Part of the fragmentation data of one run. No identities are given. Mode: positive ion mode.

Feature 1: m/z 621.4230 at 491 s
S, 25-100%: m/z 74.0970, 183.1625
M, 5-25%: m/z 147.1853, 185.1594, 303.3409, 621.4196

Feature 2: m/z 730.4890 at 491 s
S, 25-100%: m/z 74.0971, 183.1626
M, 5-25%: m/z 147.1857, 185.1595, 292.2280
W, 0-5%: m/z 401.2892

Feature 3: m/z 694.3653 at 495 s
S, 25-100%: m/z 74.0971, 216.9034
M, 5-25%: m/z 57.0706, 216.8784, 303.3282

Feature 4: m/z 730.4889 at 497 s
S, 25-100%: m/z 74.0971, 183.1625
M, 5-25%: m/z 147.1855, 185.1598, 218.1696, 292.2269

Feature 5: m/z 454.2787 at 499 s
S, 25-100%: m/z 74.0970, 454.2769
M, 5-25%: m/z 57.0706, 97.0264, 151.0741, 155.0681, 200.9286
W, 0-5%: m/z 63.0960

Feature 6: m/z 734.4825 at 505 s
S, 25-100%: m/z 74.0970, 183.1621, 185.1599
M, 5-25%: m/z 79.0597, 97.9392, 147.1855, 193.9594, 222.1515, 261.2480, 653.7039

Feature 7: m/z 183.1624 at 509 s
S, 25-100%: m/z 74.0971, 113.9640
M, 5-25%: m/z 57.0706, 131.9744, 159.9693
W, 0-5%: m/z 72.9378, 95.0861, 155.9754, 159.9460

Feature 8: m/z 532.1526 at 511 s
S, 25-100%: m/z 74.0971, 400.9851, 402.9643, 418.9957, 532.1525
M, 5-25%: m/z 57.0707
W, 0-5%: m/z 197.8255, 282.8399

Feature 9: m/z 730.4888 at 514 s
S, 25-100%: m/z 74.0971, 183.1625
M, 5-25%: m/z 147.1855, 185.1595
W, 0-5%: m/z 223.1241

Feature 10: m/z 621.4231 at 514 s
S, 25-100%: m/z 74.0971, 183.1625
M, 5-25%: m/z 147.1859, 185.1598, 218.1653, 621.4161

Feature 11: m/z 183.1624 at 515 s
S, 25-100%: m/z 74.0971
M, 5-25%: m/z 57.0706, 72.9376, 113.9640, 131.9747, 159.9690
W, 0-5%: m/z 95.0859, 159.9454

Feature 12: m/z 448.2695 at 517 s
S, 25-100%: m/z 74.0971
M, 5-25%: m/z 57.0705, 217.5526, 303.3191

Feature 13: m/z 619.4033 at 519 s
S, 25-100%: m/z 74.0971, 619.4028
M, 5-25%: m/z 183.1625
W, 0-5%: m/z 147.1863, 303.3322, 465.6882, 590.6421

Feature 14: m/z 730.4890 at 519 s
S, 25-100%: m/z 74.0970, 183.1624
M, 5-25%: m/z 147.1858, 185.1597
W, 0-5%: m/z 222.9993, 292.2282

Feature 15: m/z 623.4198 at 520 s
S, 25-100%: m/z 74.0971
M, 5-25%: m/z 147.1860, 183.1633, 185.1587, 217.9885, 303.3122
W, 0-5%: m/z 303.3459

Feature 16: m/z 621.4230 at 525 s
S, 25-100%: m/z 74.0971, 183.1624
M, 5-25%: m/z 147.1862, 185.1596
W, 0-5%: m/z 303.3242

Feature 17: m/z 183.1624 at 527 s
S, 25-100%: m/z 74.0971
M, 5-25%: m/z 57.0706, 72.9377, 113.9641, 131.9745, 159.9692
W, 0-5%: m/z 95.0859

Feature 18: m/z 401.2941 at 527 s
S, 25-100%: m/z 74.0971
M, 5-25%: m/z 123.0209, 183.1623, 218.0328, 401.2882
W, 0-5%: m/z 303.3255

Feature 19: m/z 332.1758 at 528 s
S, 25-100%: m/z 86.0604, 98.9846, 181.0648, 248.1068
M, 5-25%: m/z 74.0974, 219.8354

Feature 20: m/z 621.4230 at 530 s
S, 25-100%: m/z 74.0971, 183.1624
M, 5-25%: m/z 147.1855, 185.1596
W, 0-5%: m/z 303.3185

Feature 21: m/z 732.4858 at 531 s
S, 25-100%: m/z 74.0971, 183.1625, 185.1596
M, 5-25%: m/z 147.1856

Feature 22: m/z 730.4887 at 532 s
S, 25-100%: m/z 74.0971, 183.1625
M, 5-25%: m/z 147.1860, 185.1591, 292.2270
W, 0-5%: m/z 303.3196

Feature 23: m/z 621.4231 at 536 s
S, 25-100%: m/z 74.0971, 183.1627
M, 5-25%: m/z 147.1856, 185.1594

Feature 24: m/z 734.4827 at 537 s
S, 25-100%: m/z 74.0971, 183.1628, 185.1599
M, 5-25%: m/z 147.1853, 696.4502

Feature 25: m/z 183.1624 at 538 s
S, 25-100%: m/z 74.0971
M, 5-25%: m/z 57.0707, 72.9378, 113.9640, 131.9745, 159.9695
W, 0-5%: m/z 118.9675

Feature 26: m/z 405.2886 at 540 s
S, 25-100%: m/z 74.0970
M, 5-25%: m/z 75.1002, 106.0912, 131.8764, 133.1000, 140.0373, 167.1002, 183.1632, 185.1601, 303.3228

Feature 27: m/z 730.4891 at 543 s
S, 25-100%: m/z 74.0971, 183.1623
M, 5-25%: m/z 147.1856, 185.1592, 292.2277

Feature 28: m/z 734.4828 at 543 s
S, 25-100%: m/z 74.0970, 183.1627, 185.1597
M, 5-25%: m/z 97.9553, 147.1858, 165.0988, 184.1644, 428.9229, 602.6265
W, 0-5%: m/z 179.1280

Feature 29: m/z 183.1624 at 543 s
S, 25-100%: m/z 74.0971, 105.0339
M, 5-25%: m/z 57.0706, 72.9379, 113.9641, 131.9743
W, 0-5%: m/z 118.9678, 159.9696

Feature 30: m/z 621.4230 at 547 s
S, 25-100%: m/z 74.0970, 183.1623
M, 5-25%: m/z 147.1854, 185.1591

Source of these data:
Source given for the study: environmental samples
Mass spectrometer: Q Exactive HF
Preparation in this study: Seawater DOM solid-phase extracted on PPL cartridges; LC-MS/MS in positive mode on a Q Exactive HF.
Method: LC-MS/MS positive mode, Q Exactive HF
Extract: PPL solid-phase extraction
Setting: ocean cast 12
Material: seawater dissolved organic matter
Title: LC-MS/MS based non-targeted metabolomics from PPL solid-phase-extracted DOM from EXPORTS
